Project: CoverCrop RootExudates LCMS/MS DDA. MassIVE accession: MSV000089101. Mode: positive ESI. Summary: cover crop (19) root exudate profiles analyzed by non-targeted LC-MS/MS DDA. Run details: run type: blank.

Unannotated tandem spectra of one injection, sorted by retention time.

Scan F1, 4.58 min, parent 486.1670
- Main peaks [> 20 %]: 155.0162, 211.0799, 254.1234, 284.0588, 340.1210
- Other peaks [≤ 20 %]: 130.0506, 149.0078, 181.0296, 181.0381, 212.0856, 237.0985, 255.1238, 265.0905, 285.0695, 357.1559, 367.1025, 411.1616, 412.1630

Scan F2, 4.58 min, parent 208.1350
- Main peaks [> 20 %]: 84.9572, 84.9626, 192.1416, 193.1472
- Other peaks [≤ 20 %]: 77.0443, 91.0536, 105.0710, 105.0755, 107.0672, 117.0801, 121.0651, 121.0762, 123.0926, 137.0820, 150.1019, 165.1151, 193.0890, 193.1589

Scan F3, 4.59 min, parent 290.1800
- Main peaks [> 20 %]: 112.1128, 190.1237, 208.1329
- Other peaks [≤ 20 %]: 83.0858, 92.0518, 106.0639, 151.1255, 162.0889, 162.1229, 162.1303, 173.0988, 176.0264, 191.1207, 191.1325, 208.1460, 209.1320, 209.1428, 272.2058

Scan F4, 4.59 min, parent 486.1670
- Main peaks [> 20 %]: 155.0182, 181.0311, 211.0779, 254.1213, 284.0565, 284.0702, 340.1216
- Other peaks [≤ 20 %]: 129.0648, 130.0512, 149.0081, 212.0822, 237.0939, 255.1272, 355.1101, 369.1087, 411.1576, 412.1479, 468.2880

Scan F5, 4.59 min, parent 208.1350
- Main peaks [> 20 %]: 84.9599, 84.9652
- Other peaks [≤ 20 %]: 77.0411, 106.0733, 108.0718, 120.0856, 123.0989, 132.0875, 135.0499, 149.0992, 152.0935, 165.0714, 190.1239, 192.0899, 192.1422, 193.0899, 193.1018, 193.1533

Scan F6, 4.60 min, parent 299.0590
- Main peaks [> 20 %]: 77.0451, 112.1141, 121.0291, 197.1050, 218.1173
- Other peaks [≤ 20 %]: 81.0692, 98.0291, 111.0106, 123.0828, 147.1150, 158.0973, 173.0916, 184.0526, 201.0517, 201.0879, 211.1336, 218.0993, 277.1373

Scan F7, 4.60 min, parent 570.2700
- Main peaks [> 20 %]: 112.1111, 172.1323, 298.1659, 316.1749, 438.2498, 448.2185
- Other peaks [≤ 20 %]: 112.1177, 115.0371, 121.1093, 133.0475, 133.0553, 145.0487, 154.1290, 205.0703, 277.1603, 280.1538, 430.2099, 449.2238

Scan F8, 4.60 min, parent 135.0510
- Main peaks [> 20 %]: 77.0386, 77.0425, 91.0557, 107.0502, 115.0537
- Other peaks [≤ 20 %]: 65.0363, 79.0526, 90.0418, 92.0558, 93.0568, 95.0575, 103.0504, 106.0543, 108.0876, 119.0521, 120.0779, 121.0846, 121.0936

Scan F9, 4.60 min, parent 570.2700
- Main peaks [> 20 %]: 172.1330, 298.1697, 316.1733, 438.2476, 448.2175
- Other peaks [≤ 20 %]: 112.1080, 112.1155, 133.0489, 152.1055, 280.1548, 298.1601, 316.1895, 412.1740, 430.2087, 439.2473, 449.2221, 488.6972, 552.2996

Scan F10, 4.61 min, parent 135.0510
- Main peaks [> 20 %]: 77.0380, 77.0426, 91.0556, 107.0507
- Other peaks [≤ 20 %]: 65.0409, 79.0407, 79.0500, 92.0585, 93.0604, 105.0713, 108.0542, 115.0499, 115.0560, 117.0730, 119.0521, 120.0785, 121.0677, 121.0885

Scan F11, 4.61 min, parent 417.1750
- Main peaks [> 20 %]: 177.0873, 241.1257
- Other peaks [≤ 20 %]: 117.0660, 118.0498, 131.0795, 131.0856, 135.0795, 147.0838, 149.0816, 161.0718, 162.1266, 178.0912, 190.1301, 254.1304, 318.1346, 341.1903, 399.2361, 417.1793

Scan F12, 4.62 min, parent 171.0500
- Main peaks [> 20 %]: 115.0562, 128.0627, 152.0633
- Other peaks [≤ 20 %]: 103.0592, 116.0628, 127.0532, 127.0602, 129.0708, 131.0475, 141.0713, 142.0741, 143.0907, 144.0596, 145.0620, 151.0581, 153.0664, 153.0733, 157.0676

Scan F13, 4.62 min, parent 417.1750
- Main peaks [> 20 %]: 112.1134, 177.0835, 177.0936, 241.1226, 265.1704, 417.1790
- Other peaks [≤ 20 %]: 79.0586, 120.0719, 123.0778, 135.0813, 137.1002, 159.0797, 160.0757, 206.1253, 227.0847, 236.1747, 377.1714, 400.2486

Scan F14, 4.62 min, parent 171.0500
- Main peaks [> 20 %]: 128.0617, 152.0625
- Other peaks [≤ 20 %]: 115.0596, 116.0594, 127.0546, 128.0715, 129.0683, 131.0523, 141.0686, 141.0784, 142.0782, 144.0571, 151.0535, 153.0658, 153.0739, 157.0589, 157.0654, 157.0723

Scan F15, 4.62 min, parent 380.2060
- Main peaks [> 20 %]: 112.1113, 168.1321, 169.1031, 177.0885, 222.1501, 246.1100, 251.1328, 263.1438, 264.1158, 293.1664, 308.1526, 317.2135, 323.1549, 344.2352, 362.2235, 363.1805, 363.2298, 380.2054

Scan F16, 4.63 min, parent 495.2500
- Main peaks [> 20 %]: 114.0965, 135.0829, 136.0786, 171.1129, 182.1182, 197.1191, 222.1114, 281.1496, 405.1945, 435.2155, 437.2682, 477.1899, 477.2185, 478.1954, 478.2179, 478.2486, 478.2799, 478.3068

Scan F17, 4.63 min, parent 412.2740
- Main peaks [> 20 %]: 83.0917, 100.1102, 112.1087, 112.1157, 136.0742, 182.1536, 192.9595, 210.1500, 224.0193, 243.0464, 259.0415, 326.2798, 330.0251, 343.3148, 395.1944, 395.2088, 395.2309, 412.2743

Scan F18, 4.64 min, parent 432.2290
- Main peaks [> 20 %]: 126.0546, 208.1302, 396.2412, 414.2489, 415.2603, 432.2311
- Other peaks [≤ 20 %]: 108.0812, 112.1123, 120.0791, 144.0693, 190.1255, 200.1083, 211.1346, 217.0853, 244.1522, 294.0041, 415.1987, 415.2440

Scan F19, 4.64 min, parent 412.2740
- Main peaks [> 20 %]: 112.1142, 113.1250, 114.0903, 123.0783, 135.0797, 136.0756, 145.0665, 210.1425, 226.1802, 241.0326, 243.0432, 259.0445, 293.1590, 315.0006, 330.1435, 331.0216, 385.1381, 395.1986

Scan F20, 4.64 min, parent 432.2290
- Main peaks [> 20 %]: 208.1363, 396.2393, 414.2490, 432.2287
- Other peaks [≤ 20 %]: 108.0416, 112.1121, 119.0875, 125.1027, 126.0543, 126.0649, 144.0687, 190.1271, 208.1260, 226.1396, 315.0518, 325.1971, 415.2197, 415.2525

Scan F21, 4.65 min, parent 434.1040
- Main peaks [> 20 %]: 112.1128, 121.0238, 121.0313, 135.0847, 173.1016, 189.0960, 195.0960, 217.0842, 217.0947, 227.0726, 253.0511, 271.0598, 271.0708, 315.0562, 416.2492
- Other peaks [≤ 20 %]: 79.0630, 123.0506, 306.1725

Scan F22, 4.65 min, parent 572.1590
- Main peaks [> 20 %]: 121.0317, 217.0887, 259.0965, 277.1062, 296.0804, 315.0510, 315.0634, 434.1310
- Other peaks [≤ 20 %]: 135.0822, 183.0638, 217.0800, 231.0998, 231.1184, 278.1157, 311.1787, 315.0735, 547.1681, 555.2387

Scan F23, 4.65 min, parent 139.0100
- Main peaks [> 20 %]: 65.0415, 77.0362, 77.0426, 93.0323, 93.0386, 121.0290
- Other peaks [≤ 20 %]: 51.0271, 56.9628, 65.0369, 65.0460, 72.0005, 77.0295, 78.0438, 95.0479, 96.0465, 98.9681, 113.0363, 122.0362

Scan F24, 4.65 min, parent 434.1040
- Main peaks [> 20 %]: 114.0923, 121.0274, 121.0334, 154.1013, 187.1180, 217.0859, 227.0771, 227.0886, 259.0952, 271.0700, 273.0610, 297.0479, 315.0547, 416.2318, 417.2021, 417.2435
- Other peaks [≤ 20 %]: 189.0989, 253.0504

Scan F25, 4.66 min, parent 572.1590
- Main peaks [> 20 %]: 112.1153, 121.0342, 130.0518, 217.0870, 231.1022, 259.0967, 277.1119, 296.0779, 296.0933, 315.0565, 434.1244, 547.1548
- Other peaks [≤ 20 %]: 135.0789, 164.0698, 193.1335, 232.1115, 329.1838, 456.3192

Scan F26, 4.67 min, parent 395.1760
- Main peaks [> 20 %]: 89.0689, 98.0673, 101.0656, 111.0778, 112.1092, 112.1161, 123.0816, 135.0800, 170.0472, 267.0809, 283.1276, 293.1739, 296.1451, 323.6697, 377.1722, 377.2668, 378.2098, 395.1760

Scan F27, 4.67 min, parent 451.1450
- Main peaks [> 20 %]: 112.1128, 127.0758, 147.0767, 181.0536, 181.0636, 192.1824, 221.1685, 281.1516, 282.1097, 293.0985, 368.1890, 434.1447, 434.1898, 434.2294, 434.2631
- Other peaks [≤ 20 %]: 308.2411, 341.1750, 352.1567

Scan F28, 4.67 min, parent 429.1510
- Main peaks [> 20 %]: 159.0777, 211.0721, 211.0809, 283.0978
- Other peaks [≤ 20 %]: 72.0448, 112.1115, 141.0663, 142.0785, 155.0143, 155.0261, 159.0555, 165.0904, 175.1073, 181.0336, 191.1034, 212.0844, 227.1186, 411.1802

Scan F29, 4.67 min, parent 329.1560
- Main peaks [> 20 %]: 89.0573, 89.0639, 107.0499, 109.1076, 112.1110, 119.0873, 122.0578, 133.0906, 161.0749, 173.0818, 174.0880, 214.1208, 219.0645, 245.0904, 247.1514, 248.1232, 311.0695, 312.1731

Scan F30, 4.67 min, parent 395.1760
- Main peaks [> 20 %]: 112.1119, 123.0809, 223.0944, 224.1321, 266.1959, 293.1744, 314.1376, 395.1718
- Other peaks [≤ 20 %]: 79.0589, 125.0269, 175.0770, 187.1167, 213.0913, 227.1145, 267.1616, 283.1254, 319.1556, 377.2563

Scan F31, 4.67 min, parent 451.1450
- Main peaks [> 20 %]: 98.0662, 112.1107, 137.1023, 147.1045, 181.0572, 240.1701, 293.0986, 293.1082, 350.2071, 351.1462, 358.6638, 363.1913, 365.1646, 434.1976, 434.2878
- Other peaks [≤ 20 %]: 127.0783, 200.0111, 294.1066

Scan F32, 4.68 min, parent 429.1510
- Main peaks [> 20 %]: 159.0761, 211.0771
- Other peaks [≤ 20 %]: 109.1019, 141.0661, 155.0145, 166.0940, 181.0374, 212.0806, 221.1613, 281.1372, 283.0999, 293.1830, 300.1309, 338.2475, 369.2010, 411.1699, 412.1692, 412.2319

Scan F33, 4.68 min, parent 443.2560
- Main peaks [> 20 %]: 89.0592, 112.1153, 133.0851, 133.0913, 133.0988, 143.1046, 173.0515, 195.1225, 213.1058, 229.0742, 270.1710, 273.1205, 305.1954, 314.2270, 343.1724, 383.7279, 425.2798, 426.2522

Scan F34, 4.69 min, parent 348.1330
- Main peaks [> 20 %]: 109.0666, 112.1125, 112.1173, 133.1034, 159.0774, 193.0877, 204.1058, 213.1482, 221.1334, 248.1344, 249.1240, 249.1454, 249.1548, 270.1567, 276.1362, 291.0980, 291.1189, 330.2410

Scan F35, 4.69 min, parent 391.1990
- Main peaks [> 20 %]: 112.1116, 114.0980, 138.0587, 148.0855, 187.0779, 215.0796, 221.1258, 270.1152, 271.1122, 285.1212, 292.1603, 292.1746, 316.1292, 332.1891, 373.1759, 373.2266, 373.2485, 383.2863

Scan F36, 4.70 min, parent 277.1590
- Main peaks [> 20 %]: 95.0241, 177.1028
- Other peaks [≤ 20 %]: 83.0864, 113.0351, 121.0296, 122.0334, 134.0937, 148.1149, 178.1013, 178.1142, 195.1149, 196.1328, 199.1336, 201.0443, 232.1434, 260.1608, 260.1995, 260.2069

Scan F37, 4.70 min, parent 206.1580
- Main peaks [> 20 %]: 124.1115, 149.0240
- Other peaks [≤ 20 %]: 91.0554, 93.0337, 93.0399, 94.0700, 107.0652, 107.0844, 107.0923, 119.0859, 121.0316, 125.1087, 125.1181, 133.1043, 145.0955, 149.0373, 161.1091, 178.0723

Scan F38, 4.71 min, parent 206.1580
- Main peaks [> 20 %]: 124.1124, 149.0251
- Other peaks [≤ 20 %]: 91.0530, 94.0661, 95.0721, 103.0569, 105.0672, 107.0490, 107.0864, 117.0702, 119.0883, 121.0295, 124.1236, 125.1119, 125.1196, 133.1034, 143.0489, 148.0865

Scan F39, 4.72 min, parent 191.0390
- Main peaks [> 20 %]: 107.0500, 121.0299, 127.0528
- Other peaks [≤ 20 %]: 91.0535, 93.0371, 103.0580, 105.0711, 105.0774, 115.0526, 115.0598, 117.0696, 129.0702, 131.0519, 132.0638, 135.0807, 145.0655, 145.0722, 151.0530

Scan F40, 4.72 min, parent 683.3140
- Main peaks [> 20 %]: 120.0820, 146.0597, 220.1323, 265.1199, 484.2481, 485.2507, 683.3155
- Other peaks [≤ 20 %]: 120.0764, 146.0673, 182.0943, 192.1385, 192.1487, 247.1081, 266.1212, 484.2198, 526.8342, 545.1755, 666.2987

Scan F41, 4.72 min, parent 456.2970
- Main peaks [> 20 %]: 112.1132
- Other peaks [≤ 20 %]: 83.0847, 113.1144, 121.1020, 156.0669, 171.0649, 184.1348, 195.1172, 207.1600, 211.1136, 218.1646, 223.1535, 246.1150, 253.1508, 275.2126, 346.1778, 392.6851, 420.2473

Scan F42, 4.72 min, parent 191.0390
- Main peaks [> 20 %]: 91.0560, 93.0339, 107.0496, 115.0529, 117.0697, 117.0771, 121.0296, 127.0566, 145.0668, 151.0597
- Other peaks [≤ 20 %]: 105.0679, 116.0586, 119.0887, 127.0514, 127.0635, 128.0609, 129.0727, 135.0763

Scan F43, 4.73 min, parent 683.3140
- Main peaks [> 20 %]: 120.0807, 146.0560, 192.1386, 220.1367, 247.1105, 265.1174, 484.2452, 683.3129
- Other peaks [≤ 20 %]: 192.1468, 220.1232, 310.1532, 400.2173, 485.2485, 500.7442, 511.2426, 556.2634, 650.2521, 652.4595

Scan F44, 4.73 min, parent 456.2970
- Main peaks [> 20 %]: 112.1129
- Other peaks [≤ 20 %]: 100.1186, 113.1152, 128.0855, 130.0491, 147.0863, 165.1519, 170.1334, 212.1652, 250.1084, 286.8604, 303.1314, 327.2388, 392.6905, 403.1973, 410.2416, 439.2310, 439.2739

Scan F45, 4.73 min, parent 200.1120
- Main peaks [> 20 %]: 184.1119, 185.1191
- Other peaks [≤ 20 %]: 154.0664, 156.0810, 157.0894, 172.0741, 172.0836, 186.1239

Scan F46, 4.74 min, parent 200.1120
- Main peaks [> 20 %]: 184.1118, 185.1187
- Other peaks [≤ 20 %]: 154.0633, 156.0795, 157.0889, 158.0987, 172.0762, 186.1227

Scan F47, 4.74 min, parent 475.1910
- Main peaks [> 20 %]: 363.0887
- Other peaks [≤ 20 %]: 84.0828, 364.0893, 365.1041, 386.7276, 454.3202

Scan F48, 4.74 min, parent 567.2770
- Main peaks [> 20 %]: 86.0979, 99.0504, 131.0998, 170.1773, 173.1047, 250.1520, 276.1259, 318.2444, 363.1365, 368.1836, 370.1183, 420.1189, 436.3542, 489.2314, 495.2562, 525.2974, 549.2906, 550.3533

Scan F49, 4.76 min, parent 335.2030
- Main peaks [> 20 %]: 171.0763, 253.1533, 254.1608
- Other peaks [≤ 20 %]: 100.1119, 123.0834, 125.0741, 150.1050, 153.0651, 190.1219, 218.1207, 218.1473, 219.1669, 254.1440, 262.0929, 273.1502, 300.1718, 317.1398, 335.2046

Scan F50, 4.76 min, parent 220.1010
- Main peaks [> 20 %]: 79.0577, 120.0451, 128.0583, 138.0564
- Other peaks [≤ 20 %]: 109.0651, 115.0573, 119.0862, 119.0949, 121.0532, 128.0677, 134.0714, 139.0888, 147.0942, 164.1300, 165.0704, 171.1234, 192.1042, 205.0962

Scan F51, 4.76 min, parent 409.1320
- Main peaks [> 20 %]: 112.1139, 123.0848, 181.0599, 207.1126, 251.0670, 251.0875, 348.1959, 391.1310, 391.1821, 391.2655, 392.2660
- Other peaks [≤ 20 %]: 199.0685, 221.1154, 310.1151, 350.2230, 351.1359, 365.1835, 391.2385

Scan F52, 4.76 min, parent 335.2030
- Main peaks [> 20 %]: 171.0766, 253.1568
- Other peaks [≤ 20 %]: 83.0845, 104.1135, 112.1137, 121.0664, 153.0777, 172.0797, 190.1231, 191.1310, 218.1156, 218.1286, 219.1208, 236.1286, 254.1589, 254.1708, 295.1559, 318.2127

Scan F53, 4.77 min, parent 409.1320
- Main peaks [> 20 %]: 112.1087, 116.0781, 123.0874, 165.0894, 181.0574, 182.0885, 189.0976, 212.1036, 223.0995, 249.0996, 321.1782, 337.1957, 364.2191, 366.1130, 381.2264, 391.1702, 391.2048, 391.2586

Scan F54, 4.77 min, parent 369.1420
- Main peaks [> 20 %]: 112.1153, 135.9970, 141.0664, 159.0793, 160.0806, 197.1397, 257.0486, 281.1781, 287.1107, 288.1131, 288.1260, 288.1739, 289.1770, 307.1969, 326.2157, 351.1725, 351.2454, 353.1925

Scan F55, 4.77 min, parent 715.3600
- Main peaks [> 20 %]: 373.1554, 376.1750, 413.1756, 419.2324, 424.2335, 496.0439, 596.2901, 605.2659, 635.2962, 686.7874

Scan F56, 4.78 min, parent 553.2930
- Main peaks [> 20 %]: 81.0379, 152.0812, 161.0701, 185.1323, 230.2491, 246.1029, 253.1334, 274.1164, 276.1169, 308.0963, 318.1833, 365.2603, 372.2794, 386.1877, 434.2951, 508.2856, 535.2525, 536.2843

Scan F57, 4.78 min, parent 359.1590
- Main peaks [> 20 %]: 89.0596, 123.1148, 133.0876, 152.0575, 177.1090, 189.0422, 196.0838, 211.1586, 218.1012, 233.0715, 234.0732, 262.1207, 277.1647, 278.1440, 318.0391, 337.1710, 342.2586, 359.1608

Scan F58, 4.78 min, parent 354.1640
- Main peaks [> 20 %]: 112.1149, 254.0877, 272.0925, 272.1296
- Other peaks [≤ 20 %]: 96.0817, 103.0605, 121.0993, 123.0790, 123.0861, 156.1068, 183.1107, 210.0906, 235.1295, 236.1292, 253.0777, 263.2158, 295.1577, 354.1634

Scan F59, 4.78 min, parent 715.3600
- Main peaks [> 20 %]: 228.0977, 567.2559, 674.2897, 713.4647

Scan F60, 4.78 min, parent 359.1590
- Main peaks [> 20 %]: 89.0611, 112.1119, 127.0668, 133.0831, 133.0894, 147.0902, 177.1103, 189.0470, 233.0674, 260.1268, 277.1050, 278.1537, 298.1055, 301.0791, 337.1676, 337.6697, 338.1886, 342.2165

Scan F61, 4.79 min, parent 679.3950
- Main peaks [> 20 %]: 89.0602, 133.0868
- Other peaks [≤ 20 %]: 87.0398, 89.0686, 91.0754, 134.0905, 175.0957, 177.1119, 177.1205, 182.1641, 250.1674, 435.1310, 442.2212, 561.2493, 661.4946, 662.3270, 662.3656, 679.4026

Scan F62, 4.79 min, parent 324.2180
- Main peaks [> 20 %]: 112.1127
- Other peaks [≤ 20 %]: 111.0813, 135.0790, 138.0954, 149.0627, 156.0000, 189.1511, 196.1152, 198.1078, 203.0768, 242.1203, 263.1477, 283.0777, 306.1842, 306.2287, 306.2448, 307.1584, 324.2213

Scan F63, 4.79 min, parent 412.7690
- Main peaks [> 20 %]: 111.0510, 112.1124, 114.0902, 114.0966, 115.0957, 155.1278, 196.1700, 210.1503, 212.1792, 219.1658, 281.0953, 309.2584, 322.2528, 326.2841, 332.1722, 354.1965, 397.2062, 407.2405

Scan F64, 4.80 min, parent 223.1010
- Main peaks [> 20 %]: 84.0502, 91.0513, 91.0568, 96.0471, 97.9689, 97.9748, 103.0570, 119.0859, 135.0860, 137.9745, 153.0692, 180.0875, 180.1434, 181.0926, 196.1145, 206.1225, 208.1101, 223.1003

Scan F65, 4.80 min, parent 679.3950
- Main peaks [> 20 %]: 89.0600, 133.0866, 177.1150
- Other peaks [≤ 20 %]: 87.0418, 87.0490, 87.0543, 117.0923, 120.0887, 131.0674, 134.0960, 175.0982, 177.1062, 221.1344, 518.2144, 598.7159, 635.6614, 662.5399, 679.3867

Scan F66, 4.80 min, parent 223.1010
- Main peaks [> 20 %]: 79.0586, 81.0765, 97.9731, 105.0700, 107.0894, 119.0845, 121.1043, 133.0706, 137.9704, 140.9682, 141.0755, 153.0689, 165.0813, 168.0190, 180.0817, 181.1019, 187.1201, 208.1102

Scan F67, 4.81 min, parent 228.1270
- Main peaks [> 20 %]: 100.0772, 111.0448, 120.0858, 182.1551
- Other peaks [≤ 20 %]: 67.0561, 82.0642, 101.0808, 110.0620, 118.0634, 119.0214, 120.0799, 128.0689, 145.0835, 146.0757, 146.0818, 147.0931, 183.0859, 185.1310

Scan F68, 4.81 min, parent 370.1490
- Main peaks [> 20 %]: 100.0774, 112.1113, 139.0743, 153.0928, 165.0942, 199.0271, 201.1215, 239.1662, 252.0422, 265.1032, 272.1561, 295.1601, 311.1964, 312.1737, 320.2063, 324.2151, 325.1567, 370.1471

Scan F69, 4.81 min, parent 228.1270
- Main peaks [> 20 %]: 100.0765, 111.0425, 182.1550
- Other peaks [≤ 20 %]: 82.0650, 83.0522, 83.0896, 110.0597, 110.0681, 111.0508, 118.0664, 119.0672, 120.0800, 128.0701, 146.0723, 146.0807, 147.0932, 168.0787, 199.0900

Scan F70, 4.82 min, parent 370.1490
- Main peaks [> 20 %]: 91.0527, 112.1138, 123.0800, 135.0822, 137.0634, 147.1147, 151.0894, 163.1219, 164.1161, 173.0919, 180.1576, 200.1386, 222.1974, 253.1609, 267.1748, 289.1985, 307.1024, 353.1407

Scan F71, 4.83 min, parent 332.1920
- Main peaks [> 20 %]: 93.0716, 114.0909, 150.0367, 159.0806, 173.1032, 174.1542, 175.0715, 191.1050, 203.1101, 235.2148, 235.2243, 259.1172, 268.1137, 286.1847, 295.2170, 302.2155, 309.0909, 315.2161

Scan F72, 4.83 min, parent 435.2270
- Main peaks [> 20 %]: 91.0588, 111.0862, 112.1098, 188.1100, 195.1627, 206.0852, 219.0759, 227.1561, 228.1200, 235.1434, 250.1050, 281.0960, 289.1986, 337.1996, 372.2741, 418.1778, 418.2144, 418.2755

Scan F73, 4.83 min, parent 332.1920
- Main peaks [> 20 %]: 77.0432, 109.1072, 143.1765, 151.0484, 154.0524, 161.0695, 163.1757, 164.1022, 173.0969, 189.1344, 232.0957, 235.2308, 244.0438, 250.1497, 251.1341, 258.1256, 291.1195, 314.2090

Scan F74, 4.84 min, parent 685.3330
- Main peaks [> 20 %]: 120.0819, 146.0616, 240.1633, 265.1216, 504.2713
- Other peaks [≤ 20 %]: 112.1117, 133.1091, 194.1557, 199.1544, 222.1492, 266.1206, 359.2398, 486.2549, 487.2621, 505.2740, 505.2987, 506.7949, 632.3015
